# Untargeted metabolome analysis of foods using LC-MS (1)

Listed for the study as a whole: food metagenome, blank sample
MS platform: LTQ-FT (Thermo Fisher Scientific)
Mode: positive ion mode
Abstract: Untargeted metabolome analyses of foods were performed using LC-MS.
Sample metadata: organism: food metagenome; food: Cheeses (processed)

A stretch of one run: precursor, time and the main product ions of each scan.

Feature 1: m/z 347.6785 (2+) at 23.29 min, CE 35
339.3403 (100), 566.3796 (21), 451.3938 (6), 567.4866 (5), 274.2003 (3), 129.0216 (2), 265.7520 (2)

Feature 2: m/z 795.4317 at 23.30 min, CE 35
322.2821 (100), 749.7881 (33), 697.4861 (14)

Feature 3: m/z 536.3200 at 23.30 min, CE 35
421.1923 (100), 244.2696 (91), 526.9105 (90), 487.8382 (58), 322.2211 (35), 472.4044 (33), 486.8409 (33), 509.5700 (30), 524.1729 (26), 327.0529 (23), 498.3875 (23), 385.2062 (23), 347.9045 (22), 461.8244 (21), 477.8074 (18), 527.9938 (18), 344.0037 (18), 521.4943 (18), 480.2693 (17), 313.3480 (16), 520.8748 (16), 517.6154 (15)

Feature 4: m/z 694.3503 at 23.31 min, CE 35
451.3374 (100), 529.3542 (9), 322.3337 (9), 676.4258 (5), 566.4191 (5), 433.3640 (5), 547.4119 (4), 304.3176 (3), 286.2561 (3), 677.3547 (2)

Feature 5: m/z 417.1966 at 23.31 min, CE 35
203.0600 (100), 400.2511 (65), 204.1262 (59), 304.2213 (48), 286.2001 (18), 399.1427 (13), 401.4493 (11), 287.2432 (10), 269.2232 (7), 305.2322 (6), 408.8041 (5), 379.9902 (4), 241.1955 (4), 227.0607 (4), 381.4098 (3), 184.9858 (3), 382.4044 (3), 373.9518 (2), 157.1688 (2), 397.3049 (2), 173.1220 (2)

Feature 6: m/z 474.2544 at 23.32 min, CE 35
246.1204 (100), 456.1824 (88), 342.0914 (81), 229.1313 (32), 324.0688 (27), 457.2444 (14), 439.2730 (13), 438.1797 (8), 228.2434 (5), 464.9804 (5), 297.1920 (4), 296.1454 (3), 464.2474 (3), 211.0988 (3), 201.1513 (3), 313.7727 (2)

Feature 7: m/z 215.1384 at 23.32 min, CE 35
115.9882 (100)

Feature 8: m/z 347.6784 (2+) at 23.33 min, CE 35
339.3776 (100), 566.3393 (19), 451.3098 (6), 567.3625 (5), 274.1252 (4)

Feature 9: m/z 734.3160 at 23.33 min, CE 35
588.2872 (100), 570.2170 (55), 457.2088 (18), 560.3596 (14), 716.3598 (13), 552.2224 (13), 475.2555 (11), 504.1799 (9), 358.1950 (9), 698.3316 (5), 699.4138 (4), 346.2690 (4), 441.1122 (4), 717.3705 (3), 439.2142 (3), 412.3712 (3), 260.3268 (3), 534.2985 (3), 542.1810 (3), 543.2685 (2), 586.0905 (2), 328.1169 (2)

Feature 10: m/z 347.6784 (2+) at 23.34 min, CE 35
339.4174 (100), 566.3698 (25), 567.3975 (7), 451.4374 (6), 340.3000 (6), 274.2047 (3), 265.5153 (2)

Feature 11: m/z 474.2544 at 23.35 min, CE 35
246.1709 (100), 456.1707 (75), 342.1648 (69), 229.1051 (29), 324.1017 (26), 457.2987 (17), 439.2657 (13), 438.2473 (9), 464.6665 (8), 228.2667 (8), 297.1941 (6), 465.4997 (3), 296.1277 (2), 393.1971 (2)

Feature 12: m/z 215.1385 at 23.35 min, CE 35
115.9624 (100)
